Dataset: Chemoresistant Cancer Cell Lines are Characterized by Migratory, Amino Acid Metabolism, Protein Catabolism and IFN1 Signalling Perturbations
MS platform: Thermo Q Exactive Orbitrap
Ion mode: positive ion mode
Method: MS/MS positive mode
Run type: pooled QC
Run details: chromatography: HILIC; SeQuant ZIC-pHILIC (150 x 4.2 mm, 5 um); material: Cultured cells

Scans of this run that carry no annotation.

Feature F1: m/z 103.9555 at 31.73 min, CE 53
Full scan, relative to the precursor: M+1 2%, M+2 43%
62.929, int 1.00

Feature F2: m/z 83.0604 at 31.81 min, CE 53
56.049, int 0.20
73.376, int 0.06
83.060, int 1.00

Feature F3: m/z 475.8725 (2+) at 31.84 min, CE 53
100.112, int 0.42
182.154, int 0.18
209.164, int 0.15
210.149, int 0.33
343.306, int 0.14
444.337, int 0.16
453.344, int 1.00
453.845, int 0.52
454.347, int 0.15
569.475, int 0.12

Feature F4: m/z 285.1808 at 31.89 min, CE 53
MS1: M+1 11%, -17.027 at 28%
59.060, int 0.88
60.081, int 0.48
92.057, int 0.51
161.096, int 0.93
171.113, int 0.41
226.253, int 0.44
239.138, int 0.38
241.154, int 1.00
249.184, int 0.72
285.181, int 0.41

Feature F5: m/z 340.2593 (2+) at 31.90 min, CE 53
100.112, int 1.00
182.154, int 0.32
210.149, int 0.53
213.178, int 0.29
227.175, int 0.32
276.728, int 0.72
277.229, int 0.26
340.259, int 0.76
343.306, int 0.43
452.359, int 0.25

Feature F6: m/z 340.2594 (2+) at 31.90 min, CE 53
100.112, int 1.00
182.154, int 0.32
210.149, int 0.58
213.178, int 0.29
227.175, int 0.37
276.728, int 0.85
277.229, int 0.31
340.259, int 0.86
343.306, int 0.48
452.359, int 0.26

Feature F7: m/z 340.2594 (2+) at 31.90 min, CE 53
100.112, int 1.00
182.154, int 0.33
210.149, int 0.58
213.178, int 0.27
227.175, int 0.37
276.728, int 0.76
277.229, int 0.36
340.259, int 0.78
343.306, int 0.45
452.360, int 0.26

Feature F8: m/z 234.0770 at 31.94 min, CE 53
62.929, int 0.72
169.872, int 0.07
187.883, int 0.80
192.888, int 0.06
210.899, int 1.00

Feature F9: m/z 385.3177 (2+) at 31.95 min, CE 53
55.054, int 0.38
100.112, int 0.80
193.133, int 0.21
209.165, int 0.52
210.149, int 0.72
340.259, int 0.73
340.760, int 0.40
343.306, int 0.22
679.510, int 1.00
680.516, int 0.41

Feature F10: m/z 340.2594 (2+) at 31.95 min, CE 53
100.112, int 1.00
182.154, int 0.33
209.165, int 0.25
210.149, int 0.56
213.178, int 0.24
227.175, int 0.33
276.728, int 0.65
277.229, int 0.59
340.259, int 0.56
343.307, int 0.43

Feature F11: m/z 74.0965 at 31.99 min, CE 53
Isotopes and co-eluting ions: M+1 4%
74.096, int 1.00
